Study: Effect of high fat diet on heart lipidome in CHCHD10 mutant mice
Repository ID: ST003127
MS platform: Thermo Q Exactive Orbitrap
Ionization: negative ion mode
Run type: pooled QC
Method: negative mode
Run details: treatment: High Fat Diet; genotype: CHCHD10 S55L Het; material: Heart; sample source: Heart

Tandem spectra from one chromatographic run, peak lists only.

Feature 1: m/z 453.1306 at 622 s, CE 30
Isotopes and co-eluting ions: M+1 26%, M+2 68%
mass <- c(79.027, 112.985, 156.895, 176.821, 387.277, 421.141)
h <- c(3, 13, 75, 3, 6, 100)

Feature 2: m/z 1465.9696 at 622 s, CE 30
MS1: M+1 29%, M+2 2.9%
mass <- c(127.019, 253.958, 290.241, 424.972, 1376.062)
h <- c(69, 72, 78, 90, 100)

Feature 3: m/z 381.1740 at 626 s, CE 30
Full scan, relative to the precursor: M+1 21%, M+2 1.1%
mass <- c(55.963, 74.037, 99.926, 115.921, 116.929, 117.936, 143.877, 167.976, 186.878, 351.165, 369.175, 381.174)
h <- c(1, 1, 57, 34, 78, 2, 1, 1, 1, 2, 4, 100)

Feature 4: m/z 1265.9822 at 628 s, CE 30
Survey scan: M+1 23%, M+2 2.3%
mass <- c(62.899, 106.855, 196.865, 276.315, 449.466, 449.725, 1215.228)
h <- c(61, 68, 67, 75, 84, 96, 100)

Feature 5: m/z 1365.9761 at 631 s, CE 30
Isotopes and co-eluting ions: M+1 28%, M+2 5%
mass <- c(50.949, 50.969, 128.034, 140.046, 168.980, 177.935, 257.744, 614.547, 647.492)
h <- c(53, 60, 74, 69, 67, 78, 72, 100, 82)

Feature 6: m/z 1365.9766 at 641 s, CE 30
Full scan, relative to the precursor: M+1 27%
mass <- c(51.904, 62.926, 77.042, 153.144, 356.033, 575.276, 784.379, 1043.012, 1065.155, 1152.815)
h <- c(51, 51, 67, 79, 71, 75, 100, 77, 77, 89)

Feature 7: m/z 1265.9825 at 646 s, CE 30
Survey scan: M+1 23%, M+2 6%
mass <- c(59.987, 77.037, 83.974, 144.133, 165.843, 222.793, 410.953, 975.355)
h <- c(60, 79, 83, 87, 76, 75, 79, 100)

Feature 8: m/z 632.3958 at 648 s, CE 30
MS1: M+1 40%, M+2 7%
mass <- c(61.988, 77.041, 88.970, 91.870, 201.913, 414.962, 481.582, 484.264)
h <- c(100, 2, 2, 2, 2, 2, 2, 3)

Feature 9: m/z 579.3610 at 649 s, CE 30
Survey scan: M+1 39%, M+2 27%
mass <- c(101.011, 118.123, 146.082, 183.820, 277.123, 437.353, 550.390)
h <- c(17, 16, 20, 17, 100, 22, 21)

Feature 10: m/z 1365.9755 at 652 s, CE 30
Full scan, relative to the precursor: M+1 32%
mass <- c(195.227, 287.738, 838.076, 1116.233, 1279.927)
h <- c(75, 82, 88, 100, 96)

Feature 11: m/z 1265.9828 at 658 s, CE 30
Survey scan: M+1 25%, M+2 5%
mass <- c(191.229, 506.761, 655.570, 671.857, 762.367, 787.664, 823.904)
h <- c(89, 85, 93, 97, 90, 100, 98)

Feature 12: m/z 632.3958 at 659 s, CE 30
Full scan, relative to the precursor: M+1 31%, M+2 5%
mass <- c(61.988, 162.192, 367.919, 385.419)
h <- c(100, 2, 3, 3)

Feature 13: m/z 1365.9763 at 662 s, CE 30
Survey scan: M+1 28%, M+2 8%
mass <- c(60.430, 61.203, 69.475, 92.878, 151.866, 234.790)
h <- c(84, 69, 82, 93, 100, 88)

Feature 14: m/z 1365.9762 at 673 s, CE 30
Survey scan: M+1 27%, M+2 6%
mass <- c(86.112, 325.106, 332.730, 601.475, 916.845, 1303.985)
h <- c(66, 79, 73, 74, 93, 100)

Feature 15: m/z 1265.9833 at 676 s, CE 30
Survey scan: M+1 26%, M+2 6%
mass <- c(83.067, 157.898, 443.996, 472.405, 543.766, 918.042, 1195.760)
h <- c(60, 62, 100, 80, 73, 83, 84)

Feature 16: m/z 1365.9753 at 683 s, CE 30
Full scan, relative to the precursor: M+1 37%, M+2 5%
mass <- c(188.233, 212.073, 308.121, 369.010, 437.294, 687.746, 798.065, 806.184, 951.257, 1201.861, 1328.518)
h <- c(64, 75, 100, 81, 77, 89, 83, 92, 89, 85, 98)

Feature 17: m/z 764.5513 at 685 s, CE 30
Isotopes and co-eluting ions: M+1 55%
mass <- c(52.922, 162.925, 175.101, 205.864, 267.285, 343.195, 357.947, 629.674, 764.549)
h <- c(5, 8, 7, 6, 7, 7, 6, 7, 100)

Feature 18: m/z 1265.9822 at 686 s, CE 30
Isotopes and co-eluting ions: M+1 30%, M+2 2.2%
mass <- c(75.979, 109.136, 142.143, 199.811, 277.995, 308.109, 346.043, 352.248, 508.430, 551.287, 601.856, 1207.018)
h <- c(69, 79, 80, 83, 84, 80, 81, 79, 72, 80, 92, 100)

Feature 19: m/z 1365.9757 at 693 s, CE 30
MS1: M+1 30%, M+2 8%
mass <- c(75.986, 97.026, 175.044, 283.866, 763.292)
h <- c(89, 85, 85, 97, 100)

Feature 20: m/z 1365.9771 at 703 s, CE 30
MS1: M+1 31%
mass <- c(74.009, 76.933, 316.967, 325.010, 507.433, 583.682, 1209.596)
h <- c(90, 62, 75, 78, 81, 100, 84)

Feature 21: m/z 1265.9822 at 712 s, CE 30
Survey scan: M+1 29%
mass <- c(54.102, 69.125, 73.410, 98.674, 108.459, 160.630, 167.538, 255.639, 346.010, 347.473, 698.047)
h <- c(57, 64, 61, 78, 79, 82, 80, 82, 100, 92, 91)

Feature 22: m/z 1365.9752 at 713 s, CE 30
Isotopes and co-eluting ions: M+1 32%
mass <- c(131.858, 273.873, 383.966, 608.182, 1009.774)
h <- c(80, 100, 78, 90, 83)

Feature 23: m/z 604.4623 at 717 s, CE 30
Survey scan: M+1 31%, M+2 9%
mass <- c(70.099, 74.003, 211.816, 277.951, 293.050, 324.810, 332.666, 350.237, 392.247, 604.462)
h <- c(3, 3, 3, 4, 4, 3, 3, 33, 6, 100)

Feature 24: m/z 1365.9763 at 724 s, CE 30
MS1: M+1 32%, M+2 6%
mass <- c(61.901, 193.004, 601.852, 604.956, 987.606, 1181.983, 1352.272)
h <- c(59, 76, 76, 76, 85, 100, 82)

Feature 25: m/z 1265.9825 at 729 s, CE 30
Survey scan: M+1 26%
mass <- c(85.969, 120.980, 210.030, 555.485, 574.790, 908.421)
h <- c(63, 65, 67, 90, 100, 84)

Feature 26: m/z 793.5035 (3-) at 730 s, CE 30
mass <- c(51.407, 77.019, 86.136, 184.443, 191.668, 210.687, 247.818, 279.233, 281.248, 295.757, 301.220, 303.234, 438.353, 552.108, 598.411, 793.497, 920.847, 1063.166)
h <- c(13, 15, 15, 15, 16, 16, 15, 100, 27, 17, 18, 53, 17, 18, 17, 56, 17, 19)

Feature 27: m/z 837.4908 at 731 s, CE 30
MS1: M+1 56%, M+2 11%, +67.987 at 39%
mass <- c(70.024, 86.013, 152.997, 179.860, 279.233, 452.267, 525.448, 540.405, 769.498)
h <- c(2, 3, 3, 3, 100, 4, 3, 3, 17)

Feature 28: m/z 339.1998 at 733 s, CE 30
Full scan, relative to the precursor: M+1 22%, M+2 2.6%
mass <- c(61.988, 183.012, 257.866, 272.184, 339.200)
h <- c(2, 10, 2, 2, 100)

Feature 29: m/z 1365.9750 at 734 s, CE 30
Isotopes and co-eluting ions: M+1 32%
mass <- c(92.873, 169.931, 197.954, 345.923, 553.722, 765.786)
h <- c(78, 83, 81, 100, 93, 89)

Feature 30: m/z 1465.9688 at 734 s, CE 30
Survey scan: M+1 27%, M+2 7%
mass <- c(75.978, 77.111, 397.121, 519.780, 588.591, 848.079)
h <- c(99, 82, 97, 86, 96, 100)

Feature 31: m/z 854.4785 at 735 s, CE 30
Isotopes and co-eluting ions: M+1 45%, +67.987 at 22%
mass <- c(152.995, 263.944, 279.233, 280.237, 288.314, 303.232, 406.107, 745.364, 769.499)
h <- c(6, 4, 100, 13, 4, 6, 4, 5, 7)

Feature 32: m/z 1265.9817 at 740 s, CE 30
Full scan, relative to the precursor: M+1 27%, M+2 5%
mass <- c(87.986, 194.865, 335.067, 710.569, 862.938)
h <- c(69, 86, 90, 100, 98)

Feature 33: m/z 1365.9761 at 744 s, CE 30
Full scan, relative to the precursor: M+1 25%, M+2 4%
mass <- c(51.645, 63.472, 69.998, 79.224, 79.436, 84.451, 90.956, 91.808, 93.597, 124.404, 154.200, 326.496)
h <- c(51, 61, 66, 68, 73, 72, 64, 100, 85, 78, 75, 69)

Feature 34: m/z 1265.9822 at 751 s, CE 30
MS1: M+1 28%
mass <- c(51.928, 97.932, 337.735, 663.145, 1013.941)
h <- c(57, 68, 80, 87, 100)

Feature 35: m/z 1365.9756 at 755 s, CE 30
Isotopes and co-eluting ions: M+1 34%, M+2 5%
mass <- c(50.070, 62.010, 71.958, 96.958, 142.992, 159.027, 284.190, 368.828, 449.891, 551.042, 974.893, 1115.416)
h <- c(61, 69, 71, 75, 79, 76, 92, 97, 92, 98, 100, 98)

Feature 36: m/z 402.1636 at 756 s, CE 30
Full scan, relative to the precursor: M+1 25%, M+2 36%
mass <- c(62.050, 70.020, 86.886, 99.926, 116.929, 118.900, 118.924, 135.902, 141.937, 366.186, 396.390, 402.163)
h <- c(4, 4, 4, 34, 4, 35, 22, 20, 5, 37, 4, 100)

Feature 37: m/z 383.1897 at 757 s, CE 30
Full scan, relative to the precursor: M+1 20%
mass <- c(77.021, 99.861, 99.926, 115.046, 115.921, 116.928, 227.003, 351.837, 383.189)
h <- c(5, 5, 41, 5, 38, 83, 5, 6, 100)

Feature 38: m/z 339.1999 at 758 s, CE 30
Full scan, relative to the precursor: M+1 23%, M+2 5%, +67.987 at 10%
mass <- c(61.988, 86.943, 87.008, 139.925, 180.834, 183.012, 339.200)
h <- c(3, 2, 2, 2, 2, 7, 100)

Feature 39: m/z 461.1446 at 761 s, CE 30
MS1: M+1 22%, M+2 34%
mass <- c(65.930, 79.932, 161.894, 162.893, 201.921, 284.739, 325.183, 414.837, 429.155)
h <- c(3, 2, 5, 57, 3, 4, 4, 4, 100)

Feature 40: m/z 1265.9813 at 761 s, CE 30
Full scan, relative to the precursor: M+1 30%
mass <- c(64.088, 91.089, 258.945, 324.140, 374.155, 408.937, 575.199, 813.961)
h <- c(65, 85, 81, 79, 88, 89, 97, 100)

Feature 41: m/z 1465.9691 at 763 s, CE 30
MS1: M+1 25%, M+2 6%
mass <- c(58.973, 258.737, 352.368, 431.360, 479.261, 498.585, 499.760, 668.159, 1056.308, 1154.126)
h <- c(64, 76, 78, 80, 96, 84, 89, 87, 100, 90)

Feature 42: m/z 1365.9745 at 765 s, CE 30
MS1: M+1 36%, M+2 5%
mass <- c(70.093, 163.948, 172.202, 580.895, 664.445)
h <- c(75, 88, 82, 100, 99)

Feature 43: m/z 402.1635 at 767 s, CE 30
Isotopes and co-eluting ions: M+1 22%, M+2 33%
mass <- c(99.926, 115.921, 116.928, 118.900, 118.924, 135.903, 156.856, 159.127, 172.920, 182.811, 215.788, 218.211, 366.187, 402.164)
h <- c(57, 11, 8, 44, 42, 15, 6, 7, 7, 5, 6, 6, 37, 100)

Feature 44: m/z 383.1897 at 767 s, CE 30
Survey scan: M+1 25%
mass <- c(65.085, 99.926, 114.103, 115.921, 116.929, 149.849, 160.810, 383.189)
h <- c(5, 34, 6, 14, 68, 6, 7, 100)

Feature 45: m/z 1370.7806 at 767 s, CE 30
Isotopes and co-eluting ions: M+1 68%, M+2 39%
mass <- c(58.937, 59.006, 62.006, 74.024, 151.938, 157.907, 1216.770)
h <- c(68, 67, 77, 90, 80, 85, 100)

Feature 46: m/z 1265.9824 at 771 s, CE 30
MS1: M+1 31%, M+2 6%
mass <- c(51.040, 82.875, 114.920, 186.147, 383.915, 422.100, 494.460, 730.218)
h <- c(77, 76, 77, 86, 83, 84, 90, 100)

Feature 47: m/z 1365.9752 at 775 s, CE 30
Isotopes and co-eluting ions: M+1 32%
mass <- c(70.045, 102.860, 226.798, 248.262, 378.139, 528.289, 615.562, 768.018, 1178.918)
h <- c(75, 73, 85, 88, 95, 88, 100, 92, 85)

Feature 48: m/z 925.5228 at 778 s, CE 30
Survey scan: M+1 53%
mass <- c(59.022, 68.895, 78.959, 99.920, 104.907, 152.996, 171.007, 279.232, 281.249, 320.877, 350.121, 516.549)
h <- c(9, 9, 100, 10, 10, 45, 69, 86, 49, 13, 12, 12)

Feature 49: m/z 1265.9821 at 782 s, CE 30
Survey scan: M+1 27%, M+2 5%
mass <- c(83.960, 88.918, 102.032, 292.878, 748.886)
h <- c(90, 78, 77, 87, 100)

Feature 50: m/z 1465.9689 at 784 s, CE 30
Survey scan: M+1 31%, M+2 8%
mass <- c(71.937, 82.877, 346.852, 532.008, 696.390, 783.507, 1049.659, 1185.167)
h <- c(75, 70, 91, 85, 88, 86, 93, 100)

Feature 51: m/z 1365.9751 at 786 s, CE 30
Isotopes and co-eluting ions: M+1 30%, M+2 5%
mass <- c(85.880, 209.141, 249.078, 879.945, 1293.972)
h <- c(77, 87, 73, 85, 100)

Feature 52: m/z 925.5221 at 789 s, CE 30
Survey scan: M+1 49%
mass <- c(78.959, 114.940, 116.926, 152.996, 171.006, 279.233, 281.249, 561.946, 771.125)
h <- c(81, 7, 7, 56, 100, 76, 51, 10, 10)

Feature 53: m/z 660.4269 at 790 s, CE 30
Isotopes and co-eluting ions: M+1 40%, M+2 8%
mass <- c(61.988, 77.017, 243.951, 361.774)
h <- c(100, 3, 3, 4)

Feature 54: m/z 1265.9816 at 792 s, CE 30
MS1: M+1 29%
mass <- c(79.081, 101.861, 148.837, 158.202, 213.053, 309.235, 400.219, 581.315)
h <- c(70, 71, 80, 76, 85, 80, 83, 100)

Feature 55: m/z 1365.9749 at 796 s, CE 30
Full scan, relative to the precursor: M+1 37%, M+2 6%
mass <- c(65.482, 90.217, 139.795, 150.746, 155.616, 169.520, 277.736, 318.644, 520.403, 1174.363)
h <- c(70, 73, 77, 76, 78, 82, 76, 78, 83, 100)

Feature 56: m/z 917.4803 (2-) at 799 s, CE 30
mass <- c(59.268, 59.523, 63.543, 79.887, 87.009, 112.472, 112.986, 124.739, 257.666, 270.913, 290.089, 299.217, 567.698, 885.865, 1096.577, 1110.239, 1297.361)
h <- c(52, 44, 45, 64, 98, 54, 100, 67, 63, 58, 92, 57, 68, 63, 67, 69, 64)

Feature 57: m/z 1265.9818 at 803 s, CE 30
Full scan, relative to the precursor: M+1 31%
mass <- c(58.965, 60.734, 108.584, 144.299)
h <- c(87, 99, 100, 99)

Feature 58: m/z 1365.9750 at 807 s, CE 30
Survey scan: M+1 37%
mass <- c(77.021, 93.962, 332.321, 372.958)
h <- c(72, 65, 97, 100)

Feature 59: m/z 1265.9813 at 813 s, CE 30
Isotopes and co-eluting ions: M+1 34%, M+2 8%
mass <- c(54.986, 98.994, 193.801, 401.297, 452.091, 664.224)
h <- c(92, 78, 91, 94, 94, 100)

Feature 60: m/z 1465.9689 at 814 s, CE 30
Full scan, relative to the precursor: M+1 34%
mass <- c(87.025, 107.848, 115.027, 199.217, 212.917, 282.259, 341.821, 617.484)
h <- c(79, 76, 86, 86, 76, 84, 82, 100)
